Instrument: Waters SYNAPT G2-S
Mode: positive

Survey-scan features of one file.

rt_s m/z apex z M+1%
1301 371.1027 5.3e2 - -
1301 103.0756 4.3e2 - -
1301 411.1778 4.2e2 - -
1301 728.5828 3.3e2 - -
1305 707.1272 1.6e3 - -
1305 603.5278 7.6e2 - -
1305 465.3429 7.5e2 - -
1305 116.8912 5.0e2 - -
1305 270.3151 4.9e2 - -
1305 820.7336 4.9e2 - -
1305 759.5558 4.7e2 - -
1305 747.5497 4.4e2 - -
1305 679.4351 4.2e2 - -
1305 512.4141 3.9e2 - -
1305 175.1324 3.7e2 - -
1310 816.6397 1.1e3 - -
1310 219.1893 8.7e2 - -
1310 822.7509 5.2e2 - -
1310 272.1971 4.8e2 - -
1310 299.1622 4.5e2 - -
1313 759.5671 8.5e2 - -
1313 538.1680 8.5e2 - -
1313 801.6277 7.7e2 - -
1313 441.2957 5.8e2 - -
1313 776.5752 5.6e2 - -
1313 348.1564 5.3e2 - -
1313 792.6627 4.3e2 - -
1318 621.3945 9.4e2 - -
1318 788.6118 7.8e2 - -
1318 363.3088 7.2e2 - -
1318 367.1544 7.1e2 - -
1318 335.1273 6.8e2 - -
1318 608.3849 6.4e2 - -
1318 749.5364 3.8e2 - -
1322 815.6462 1.6e3 - -
1322 283.1766 5.6e2 - -
1322 213.2405 4.2e2 - -
1322 165.1383 4.0e2 - -
1325 835.5989 8.1e2 - -
1325 410.2847 6.5e2 - -
